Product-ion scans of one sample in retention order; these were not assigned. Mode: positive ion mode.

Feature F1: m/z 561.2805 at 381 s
(98.069 688)
(106.973 671)
(151.144 655)
(151.955 688)
(173.082 671)
(190.999 737)
(226.957 671)
(301.134 655)
(326.272 655)
(337.106 721)
(358.983 901)
(372.172 999)
(490.585 671)
(559.499 786)

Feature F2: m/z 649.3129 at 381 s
(146.167 999)
(203.066 824)
(230.929 719)
(266.924 684)
(283.259 737)
(355.087 631)
(357.149 894)
(371.166 737)
(386.865 649)
(406.019 719)
(459.241 701)
(533.121 719)
(646.698 754)
(647.357 649)

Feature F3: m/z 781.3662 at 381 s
(107.972 701)
(135.006 684)
(207.096 894)
(220.944 859)
(308.965 771)
(309.151 753)
(367.228 999)
(369.160 666)
(371.171 824)
(438.209 648)
(439.151 666)
(481.140 753)
(492.231 859)
(607.383 648)

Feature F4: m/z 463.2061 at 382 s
(127.038 944)
(158.967 835)
(177.023 763)
(182.974 854)
(228.077 763)
(231.029 781)
(255.083 999)
(260.994 872)
(273.020 926)
(274.129 944)
(339.225 835)
(397.106 872)
(458.154 781)
(461.342 854)

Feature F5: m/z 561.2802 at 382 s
(106.072 591)
(117.028 802)
(146.999 577)
(249.149 619)
(276.116 647)
(293.240 535)
(302.147 549)
(337.099 563)
(349.205 732)
(393.204 999)
(415.778 690)
(433.490 802)
(455.831 563)
(559.403 647)

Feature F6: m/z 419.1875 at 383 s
(151.027 721)
(155.069 814)
(168.086 93)
(171.058 851)
(215.053 315)
(280.832 999)
(293.133 666)
(294.171 555)
(311.292 740)
(344.022 463)
(357.021 647)
(400.189 777)
(407.866 555)
(417.179 592)

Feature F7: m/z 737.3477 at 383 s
(156.951 795)
(230.929 693)
(236.916 999)
(251.227 693)
(274.970 713)
(301.144 795)
(320.863 918)
(371.164 959)
(383.237 754)
(396.258 816)
(441.143 754)
(465.150 795)
(522.332 795)
(737.349 713)

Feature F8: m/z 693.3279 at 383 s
(219.076 620)
(240.912 947)
(276.920 758)
(308.329 724)
(354.847 775)
(371.174 741)
(373.263 999)
(389.159 655)
(394.825 672)
(469.323 620)
(515.183 655)
(571.002 689)
(651.546 638)
(690.172 724)

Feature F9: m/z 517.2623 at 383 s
(137.093 657)
(149.889 526)
(150.838 591)
(189.010 512)
(297.280 775)
(321.927 618)
(323.045 539)
(363.083 591)
(371.163 999)
(443.022 605)
(447.331 631)
(464.266 552)
(499.259 539)
(515.351 605)

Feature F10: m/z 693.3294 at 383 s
(161.024 487)
(216.934 500)
(264.077 464)
(321.912 654)
(357.330 428)
(371.163 999)
(382.918 559)
(413.258 440)
(421.838 571)
(435.149 452)
(489.141 464)
(517.825 440)
(594.479 476)
(651.267 607)

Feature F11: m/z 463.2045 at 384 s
(114.029 808)
(152.063 786)
(155.074 765)
(166.947 999)
(210.068 765)
(222.978 935)
(237.060 680)
(250.048 744)
(395.011 617)
(401.178 978)
(418.302 617)
(419.169 765)
(419.324 978)
(460.355 617)

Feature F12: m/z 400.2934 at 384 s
(96.082 354)
(132.003 299)
(135.003 330)
(158.965 283)
(171.013 315)
(202.176 268)
(212.991 275)
(241.070 362)
(256.073 275)
(283.259 354)
(284.275 260)
(311.294 999)
(312.295 346)
(313.287 275)

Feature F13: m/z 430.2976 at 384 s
(107.962 131)
(147.115 128)
(204.859 124)
(228.983 121)
(230.902 131)
(231.020 160)
(311.294 999)
(312.293 393)
(313.297 154)
(345.200 115)
(371.166 134)
(372.172 134)
(409.206 118)
(423.233 138)

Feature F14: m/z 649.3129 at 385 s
(128.959 711)
(150.929 626)
(329.155 728)
(339.214 813)
(363.079 643)
(405.975 914)
(419.247 864)
(429.282 660)
(459.203 660)
(473.345 796)
(553.326 677)
(561.691 999)
(639.336 948)
(647.624 660)

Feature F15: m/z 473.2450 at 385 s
(116.053 976)
(172.113 999)
(174.009 644)
(206.020 932)
(209.054 711)
(238.143 976)
(252.120 799)
(339.159 777)
(375.242 799)
(382.186 932)
(384.193 666)
(404.185 821)
(418.302 955)
(450.324 799)

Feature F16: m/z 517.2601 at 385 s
(128.951 999)
(151.076 926)
(292.235 926)
(312.287 755)
(515.391 683)

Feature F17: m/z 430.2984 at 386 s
(143.130 172)
(208.111 52)
(261.126 193)
(302.047 182)
(311.293 999)
(312.301 479)
(313.297 83)
(314.698 172)
(314.934 83)
(364.290 203)
(371.147 141)
(372.168 130)
(428.342 193)

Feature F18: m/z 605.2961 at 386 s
(132.985 773)
(158.957 867)
(265.976 999)
(294.099 791)
(303.140 754)
(304.139 829)
(329.234 980)
(371.150 867)
(450.421 773)
(462.976 791)
(484.937 829)
(559.382 773)
(601.497 961)
(603.212 829)

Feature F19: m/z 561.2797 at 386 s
(133.164 999)
(135.007 847)
(241.070 847)
(282.104 830)
(289.947 694)
(291.042 745)
(371.166 762)
(435.244 881)
(517.802 813)
(524.668 660)
(527.073 711)
(545.442 898)
(558.963 660)
(561.285 694)

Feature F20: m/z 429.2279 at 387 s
(119.087 327)
(136.976 327)
(159.186 241)
(212.011 353)
(311.291 999)
(312.306 370)
(321.216 155)
(343.092 396)
(346.240 258)
(363.075 293)
(369.129 198)
(371.157 396)
(429.228 129)

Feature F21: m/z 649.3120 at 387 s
(134.092 835)
(140.964 617)
(156.949 853)
(241.995 617)
(263.744 999)
(305.268 726)
(309.932 745)
(335.121 708)
(357.147 835)
(392.302 599)
(415.255 581)
(422.337 817)
(466.782 635)
(647.423 835)

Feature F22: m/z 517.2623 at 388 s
(224.980 577)
(239.925 865)
(293.170 884)
(313.350 749)
(320.080 653)
(325.209 807)
(331.173 865)
(349.168 730)
(371.228 596)
(388.158 999)
(451.059 865)
(463.902 846)
(510.519 711)
(515.351 634)

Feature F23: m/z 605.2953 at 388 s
(107.970 999)
(129.960 716)
(138.129 832)
(187.111 682)
(250.908 666)
(301.179 666)
(383.113 649)
(387.132 600)
(444.150 600)
(456.545 682)
(460.825 916)
(494.822 633)
(592.371 733)
(593.635 799)

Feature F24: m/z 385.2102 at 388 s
(133.983 888)
(150.981 999)
(218.105 740)
(299.062 462)
(337.318 444)
(339.233 647)
(382.393 610)

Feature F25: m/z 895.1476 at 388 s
(121.069 601)
(160.126 446)
(242.983 524)
(355.133 465)
(431.177 630)
(437.185 669)
(541.212 475)
(666.249 446)
(673.242 504)
(701.159 456)
(775.283 999)
(776.293 611)
(835.307 495)
(836.322 718)

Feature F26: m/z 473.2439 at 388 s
(107.970 789)
(109.100 648)
(115.963 771)
(140.965 771)
(200.950 701)
(221.083 736)
(232.004 999)
(275.224 701)
(311.288 666)
(351.135 701)
(371.194 666)
(411.185 754)
(418.204 631)
(473.237 684)

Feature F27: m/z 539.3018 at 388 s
(134.994 754)
(226.949 773)
(230.923 735)
(257.128 547)
(309.028 471)
(311.291 754)
(314.772 396)
(333.179 716)
(371.154 603)
(385.469 999)
(404.789 528)
(518.228 565)
(536.608 942)
(537.335 735)

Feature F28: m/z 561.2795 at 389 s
(135.003 749)
(144.072 806)
(252.866 999)
(268.879 922)
(293.127 941)
(299.882 960)
(300.823 749)
(353.263 691)
(373.167 710)
(409.182 845)
(502.345 749)
(514.971 691)
(515.297 691)
(554.938 999)

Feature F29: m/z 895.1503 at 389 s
(188.076 714)
(290.177 619)
(334.266 650)
(406.950 857)
(463.156 619)
(468.013 777)
(575.114 825)
(674.261 999)
(685.923 634)
(711.266 634)
(775.302 682)
(795.146 682)
(835.306 793)
(835.380 730)

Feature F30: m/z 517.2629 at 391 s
(137.132 455)
(140.148 695)
(144.117 999)
(149.018 607)
(188.901 468)
(214.991 518)
(258.854 746)
(264.967 531)
(308.874 531)
(363.363 582)
(368.174 645)
(371.169 455)
(467.285 468)
(515.337 645)

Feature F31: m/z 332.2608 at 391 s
(177.007 304)
(194.938 371)
(240.267 999)
(241.271 323)
(311.047 314)

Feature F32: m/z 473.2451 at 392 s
(149.006 999)
(156.070 790)
(171.011 886)
(219.981 532)
(221.036 548)
(276.166 886)
(303.023 548)
(305.206 435)
(315.142 741)
(319.119 516)
(319.937 451)
(323.153 548)
(405.166 612)
(424.988 548)

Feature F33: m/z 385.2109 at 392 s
(135.031 816)
(145.092 673)
(190.046 714)
(205.955 571)
(237.171 755)
(269.082 734)
(269.117 652)
(273.174 999)
(296.295 734)
(303.172 408)
(357.240 612)
(381.413 306)
(382.704 489)
(383.129 632)

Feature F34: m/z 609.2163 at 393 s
(129.985 813)
(161.125 779)
(230.899 779)
(233.991 880)
(272.931 745)
(320.863 712)
(442.838 999)
(462.262 779)
(505.137 779)
(538.429 898)
(574.303 712)
(606.423 931)
(607.276 694)
(607.394 762)

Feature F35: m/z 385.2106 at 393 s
(109.073 893)
(153.135 680)
(156.894 999)
(180.193 744)
(195.846 531)
(207.256 914)
(254.191 893)
(288.782 404)
(307.763 935)
(309.203 722)
(320.115 786)
(342.054 680)
(354.053 786)
(365.141 638)

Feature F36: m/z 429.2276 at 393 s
(134.960 637)
(209.169 689)
(247.136 672)
(261.191 568)
(269.228 792)
(298.742 551)
(311.296 913)
(312.287 603)
(371.159 637)
(383.128 672)
(385.184 551)
(405.851 603)
(419.337 913)
(427.358 999)

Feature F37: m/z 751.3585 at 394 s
(158.962 741)
(174.934 689)
(211.030 672)
(291.138 741)
(321.120 723)
(349.183 999)
(395.165 827)
(410.342 654)
(437.860 654)
(478.173 809)
(542.199 654)
(601.161 758)
(609.377 637)
(633.021 672)

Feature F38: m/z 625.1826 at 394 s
(124.114 999)
(134.999 642)
(211.776 696)
(265.921 696)
(270.952 910)
(371.154 803)
(372.172 892)
(395.272 606)
(420.201 731)
(474.957 642)
(621.413 714)
(622.175 714)
(622.411 642)
(623.434 642)

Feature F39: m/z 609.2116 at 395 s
(109.098 882)
(134.087 733)
(170.096 782)
(177.129 749)
(250.174 716)
(290.767 766)
(299.916 716)
(371.976 766)
(387.140 799)
(387.175 749)
(508.605 766)
(551.511 849)
(606.790 733)
(607.318 999)

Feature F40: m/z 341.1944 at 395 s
(119.087 272)
(240.227 617)
(267.175 999)
(325.145 345)
(339.409 91)

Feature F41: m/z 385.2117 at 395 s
(128.954 924)
(139.113 649)
(140.960 973)
(184.896 949)
(271.224 949)
(286.868 999)
(296.332 824)
(309.214 749)
(335.726 674)
(354.780 899)

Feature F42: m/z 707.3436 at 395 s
(184.886 939)
(204.074 759)
(249.897 839)
(265.963 779)
(342.153 759)
(400.222 999)
(422.182 859)
(439.143 859)
(486.789 839)
(487.364 799)
(600.687 779)
(624.150 859)
(637.430 939)
(680.108 779)

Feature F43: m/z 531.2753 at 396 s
(123.081 999)
(134.936 914)
(140.143 813)
(184.882 576)
(248.010 626)
(276.957 745)
(277.172 525)
(304.178 813)
(305.157 864)
(335.227 610)
(338.372 660)
(451.283 576)
(529.342 745)
(529.377 610)

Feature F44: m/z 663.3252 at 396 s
(165.093 823)
(184.082 929)
(191.120 876)
(291.817 823)
(306.846 788)
(308.980 929)
(309.214 946)
(310.209 771)
(346.077 788)
(372.733 771)
(381.008 823)
(415.008 771)
(457.852 911)
(501.133 999)

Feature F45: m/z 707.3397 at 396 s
(131.078 999)
(226.954 688)
(322.159 573)
(357.849 852)
(371.163 753)
(400.943 573)
(411.084 737)
(437.202 672)
(513.776 557)
(558.403 770)
(594.392 557)
(594.805 606)
(661.439 557)
(664.699 573)

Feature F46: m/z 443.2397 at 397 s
(119.865 808)
(153.069 574)
(158.962 999)
(177.086 892)
(181.129 892)
(271.244 765)
(310.324 659)
(311.289 956)
(323.221 531)
(342.941 850)
(343.871 531)
(349.150 701)
(357.206 723)
(376.241 701)

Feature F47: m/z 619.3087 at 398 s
(173.060 654)
(176.967 654)
(181.081 861)
(249.932 999)
(260.220 672)
(264.945 792)
(295.350 689)
(380.271 758)
(383.288 654)
(437.219 758)
(471.412 689)
(515.857 724)
(523.242 741)
(584.391 758)

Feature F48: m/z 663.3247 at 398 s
(133.086 633)
(144.084 832)
(243.064 616)
(252.876 566)
(290.893 999)
(306.076 616)
(329.245 599)
(350.218 666)
(353.705 649)
(370.125 699)
(381.199 566)
(405.198 616)
(422.252 699)
(430.987 599)

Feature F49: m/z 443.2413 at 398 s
(109.104 760)
(150.135 731)
(169.121 717)
(176.917 563)
(178.118 745)
(184.896 394)
(266.122 380)
(294.810 633)
(311.298 999)
(312.301 535)
(316.214 506)
(353.851 408)
(428.454 493)
(436.774 380)

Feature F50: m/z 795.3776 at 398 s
(305.137 792)
(343.214 534)
(371.157 620)
(397.868 637)
(422.317 809)
(437.123 999)
(440.851 603)
(441.286 689)
(498.824 654)
(503.078 534)
(541.263 620)
(546.136 706)
(580.151 551)
(792.443 585)

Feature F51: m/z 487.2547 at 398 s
(248.970 562)
(293.141 562)
(310.202 765)
(332.297 624)
(383.152 687)
(383.179 921)
(401.162 437)
(412.781 531)
(419.182 406)
(425.218 640)
(431.309 999)
(452.307 484)
(466.263 609)
(485.345 468)

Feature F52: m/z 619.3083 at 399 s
(155.976 649)
(219.167 622)
(239.891 674)
(262.895 558)
(265.217 674)
(290.893 544)
(375.192 571)
(376.269 687)
(399.251 713)
(437.232 999)
(513.392 544)
(550.904 532)
(558.267 558)
(570.337 635)

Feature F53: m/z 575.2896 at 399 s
(155.958 705)
(180.070 784)
(309.211 921)
(309.263 764)
(312.284 784)
(344.218 999)
(393.214 921)
(429.905 979)
(434.664 960)
(468.815 901)
(494.083 725)
(505.245 803)
(534.138 784)
(573.435 744)

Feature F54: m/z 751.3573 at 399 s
(165.989 683)
(192.098 789)
(226.946 824)
(233.070 999)
(242.847 841)
(270.861 631)
(371.153 666)
(375.108 753)
(385.185 649)
(396.920 806)
(547.057 649)
(595.189 894)
(598.432 649)
(617.807 999)

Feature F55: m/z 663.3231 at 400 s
(159.123 999)
(178.998 979)
(239.241 693)
(251.893 816)
(270.982 775)
(320.849 836)
(327.071 673)
(373.152 673)
(392.989 775)
(421.230 836)
(544.746 816)
(577.383 612)
(603.041 795)
(663.320 755)

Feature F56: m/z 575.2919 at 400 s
(130.019 367)
(184.885 418)
(226.948 459)
(301.127 540)
(323.214 428)
(393.198 999)
(393.233 459)
(394.201 326)
(461.834 367)
(514.412 479)
(539.736 469)
(563.154 428)
(572.430 377)
(573.454 408)

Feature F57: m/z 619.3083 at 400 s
(128.954 684)
(248.942 684)
(255.943 887)
(288.187 999)
(311.121 721)
(329.249 703)
(330.909 925)
(337.655 721)
(341.984 980)
(420.217 647)
(470.147 721)
(494.118 721)
(522.332 814)
(531.382 869)

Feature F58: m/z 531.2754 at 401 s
(103.040 657)
(137.020 493)
(137.846 712)
(157.126 657)
(184.901 999)
(211.108 561)
(226.954 534)
(260.937 561)
(347.916 575)
(402.247 575)
(402.998 493)
(422.239 534)
(429.340 479)
(466.550 575)

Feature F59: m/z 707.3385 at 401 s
(133.082 870)
(133.981 999)
(134.999 740)
(155.070 814)
(192.940 740)
(224.884 703)
(226.939 722)
(377.226 758)
(379.922 832)
(393.225 684)
(425.222 796)
(525.288 648)
(551.787 703)
(562.795 684)

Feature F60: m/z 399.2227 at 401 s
(100.071 656)
(135.082 656)
(139.001 687)
(145.010 484)
(177.847 78)
(189.016 624)
(220.204 78)
(273.119 624)
(283.256 999)
(283.279 562)
(311.303 515)
(313.213 453)
(396.706 406)

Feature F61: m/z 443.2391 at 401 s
(135.103 837)
(145.099 999)
(185.885 999)
(211.070 418)
(289.056 859)
(311.292 859)
(329.086 999)
(333.280 813)
(385.173 790)
(387.179 557)

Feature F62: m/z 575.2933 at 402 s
(129.987 906)
(220.930 999)
(288.931 859)
(301.145 767)
(341.991 813)
(366.447 976)
(371.155 720)
(401.206 883)
(486.495 697)
(495.203 813)
(532.382 534)
(536.297 836)
(567.546 813)
(572.663 674)

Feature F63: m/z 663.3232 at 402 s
(137.011 882)
(221.125 999)
(252.114 816)
(266.873 783)
(311.289 833)
(320.867 600)
(351.217 616)
(371.163 749)
(422.832 666)
(457.205 600)
(508.147 799)
(659.618 733)
(661.436 616)
(661.588 666)

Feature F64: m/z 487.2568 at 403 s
(108.092 753)
(158.965 565)
(161.029 550)
(240.920 623)
(264.158 666)
(277.215 623)
(305.151 999)
(330.318 536)
(343.140 637)
(388.111 550)
(407.360 521)
(437.185 565)
(447.251 666)
(485.359 608)

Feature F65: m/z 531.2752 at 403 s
(107.968 513)
(146.970 472)
(177.129 540)
(241.119 472)
(249.149 742)
(251.877 513)
(290.164 945)
(297.279 594)
(311.299 999)
(335.369 661)
(349.191 796)
(374.952 526)
(487.324 661)
(496.324 661)

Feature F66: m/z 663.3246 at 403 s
(121.016 999)
(159.115 789)
(162.946 771)
(175.029 981)
(213.922 718)
(218.920 718)
(239.232 859)
(251.126 718)
(309.273 824)
(311.303 841)
(357.955 718)
(364.195 736)
(373.882 789)
(426.178 666)

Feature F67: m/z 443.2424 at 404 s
(147.021 714)
(173.028 928)
(185.885 731)
(228.829 607)
(241.054 803)
(242.915 874)
(261.136 946)
(281.701 624)
(287.721 803)
(311.300 803)
(331.205 642)
(361.310 999)
(418.046 607)
(419.194 803)

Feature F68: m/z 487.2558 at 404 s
(134.994 687)
(147.958 708)
(156.881 729)
(206.023 999)
(229.118 645)
(278.144 916)
(282.181 937)
(285.329 645)
(301.179 666)
(365.141 749)
(402.167 833)
(419.177 687)
(420.191 770)
(479.148 666)

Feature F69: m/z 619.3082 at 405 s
(142.177 469)
(219.214 681)
(228.134 560)
(265.716 999)
(283.259 530)
(289.903 575)
(329.848 500)
(337.099 636)
(369.195 545)
(374.159 454)
(432.798 500)
(521.214 484)
(522.241 560)
(580.117 787)

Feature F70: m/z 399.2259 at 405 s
(161.019 384)
(161.062 461)
(174.966 218)
(220.005 500)
(225.132 346)
(267.904 640)
(283.262 999)
(311.292 461)
(366.104 358)
(397.317 602)

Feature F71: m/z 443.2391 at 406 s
(125.127 680)
(213.131 140)
(216.922 240)
(258.854 639)
(261.130 700)
(311.282 540)
(318.124 680)
(345.226 520)
(358.151 999)
(377.153 600)
(381.393 680)
(407.063 240)
(421.810 600)
(440.972 580)

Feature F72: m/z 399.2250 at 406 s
(98.981 836)
(137.132 527)
(149.023 327)
(187.011 273)
(214.808 273)
(217.104 654)
(218.111 763)
(281.209 727)
(281.253 454)
(282.978 454)
(283.259 999)
(353.256 382)
(367.987 690)
(396.460 618)

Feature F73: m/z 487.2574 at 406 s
(142.940 648)
(162.906 736)
(176.007 578)
(191.006 771)
(279.117 543)
(280.912 596)
(307.086 929)
(329.177 824)
(371.144 578)
(388.916 631)
(430.132 999)
(485.218 631)
(485.336 561)
(485.380 596)

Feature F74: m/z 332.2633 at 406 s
(167.091 421)
(219.878 264)
(225.276 206)
(230.869 421)
(240.263 999)
(285.175 343)
(304.119 353)

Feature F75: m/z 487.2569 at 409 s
(147.086 529)
(206.032 764)
(215.094 602)
(219.114 690)
(275.234 500)
(385.180 558)
(433.403 720)
(449.117 602)
(449.159 617)
(452.709 500)
(460.543 646)
(483.208 573)
(485.106 999)
(485.306 500)

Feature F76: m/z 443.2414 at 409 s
(136.155 403)
(147.069 500)
(191.172 596)
(206.083 903)
(208.965 532)
(253.094 467)
(311.289 274)
(321.869 564)
(383.074 484)
(385.208 484)
(425.209 532)
(440.112 322)
(441.298 999)

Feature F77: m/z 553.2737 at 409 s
(284.167 542)
(297.131 287)
(313.179 404)
(335.147 276)
(373.859 372)
(423.029 446)
(482.775 351)
(524.710 191)
(528.829 149)
(541.286 415)
(546.968 223)
(550.624 999)
(551.119 234)
(551.624 361)

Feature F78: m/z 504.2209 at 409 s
(197.003 846)
(204.031 922)
(217.153 788)
(226.999 730)
(246.092 999)
(289.164 730)
(392.219 653)
(397.178 672)
(415.194 769)
(442.147 807)
(473.228 769)
(501.828 826)
(502.323 846)
(502.452 653)

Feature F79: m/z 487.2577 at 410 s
(190.999 803)
(211.886 928)
(217.083 839)
(293.029 696)
(311.300 517)
(376.720 625)
(401.086 946)
(401.174 553)
(420.168 589)
(421.017 446)
(427.083 999)
(470.151 732)
(484.490 946)
(485.117 517)

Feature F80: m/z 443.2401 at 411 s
(97.968 754)
(107.970 716)
(123.121 980)
(160.941 566)
(174.014 999)
(229.136 792)
(261.101 980)
(309.116 641)
(320.069 773)
(323.331 943)
(370.140 811)
(388.853 698)
(427.280 773)
(440.654 886)

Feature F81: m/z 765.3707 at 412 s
(112.914 821)
(169.007 624)
(169.051 803)
(256.969 821)
(261.068 660)
(287.225 642)
(371.166 999)
(373.171 678)
(418.807 910)
(511.828 749)
(519.756 732)
(533.379 678)
(685.662 696)
(736.366 910)

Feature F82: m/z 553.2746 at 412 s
(119.948 383)
(167.935 411)
(221.151 439)
(236.133 401)
(238.958 345)
(269.862 355)
(280.892 411)
(311.292 523)
(313.188 458)
(314.175 336)
(550.634 327)
(551.333 336)
(551.371 999)
(551.652 644)

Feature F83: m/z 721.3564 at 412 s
(108.950 781)
(184.893 963)
(190.164 654)
(238.875 854)
(304.962 854)
(361.287 963)
(383.210 672)
(525.279 672)
(533.121 763)
(537.191 617)
(569.277 799)
(582.276 999)
(609.293 672)
(717.580 617)

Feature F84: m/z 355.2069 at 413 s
(95.084 754)
(220.829 94)
(297.207 999)
(353.357 584)

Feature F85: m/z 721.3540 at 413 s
(155.946 913)
(174.950 603)
(175.077 999)
(177.115 723)
(184.888 586)
(243.946 723)
(384.205 758)
(385.329 723)
(397.198 861)
(469.330 741)
(522.105 775)
(565.116 655)
(572.973 758)
(591.059 947)

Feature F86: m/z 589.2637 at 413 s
(131.017 965)
(199.126 683)
(203.146 633)
(231.062 633)
(248.070 566)
(251.170 500)
(252.917 566)
(272.317 600)
(311.267 583)
(375.316 550)
(449.417 566)
(475.326 516)
(554.357 516)
(564.335 999)

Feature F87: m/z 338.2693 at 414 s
(155.022 999)
(284.547 109)

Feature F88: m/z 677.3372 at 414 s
(124.936 911)
(128.957 648)
(134.999 684)
(155.015 666)
(194.120 771)
(207.211 684)
(241.163 736)
(339.101 684)
(481.263 736)
(543.298 999)
(558.418 719)
(638.798 824)
(673.409 701)
(674.339 648)

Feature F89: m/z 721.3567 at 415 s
(128.952 402)
(133.983 423)
(184.880 464)
(226.954 999)
(313.181 412)
(360.883 598)
(371.153 423)
(377.045 402)
(435.913 402)
(446.090 453)
(503.238 464)
(520.288 423)
(525.298 443)
(554.413 423)

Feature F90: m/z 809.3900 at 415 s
(128.954 999)
(165.925 758)
(184.888 832)
(226.953 740)
(265.957 851)
(314.186 777)
(343.118 795)
(410.826 740)
(428.907 943)
(491.084 758)
(587.822 666)
(690.748 814)
(718.765 684)
(807.549 758)

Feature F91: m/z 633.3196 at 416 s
(183.829 603)
(278.177 689)
(301.134 620)
(311.272 637)
(359.142 723)
(371.777 655)
(377.335 740)
(389.367 637)
(489.392 792)
(520.260 620)
(571.782 775)
(615.879 999)
(631.440 810)
(631.610 844)

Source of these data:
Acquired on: maXis
Sample: extract: methanol; run type: standard; method: Bruker maXis qTOF, C18, positive ESI, data-dependent MS/MS; material: 5-(3-Furan-2-yl-acryloyl)-2,2-dimethyl-4,6-dioxo-cyclohexanecarboxylic acid methyl ester
Project: Pretwick Phytochemical Library (NIH)
Repository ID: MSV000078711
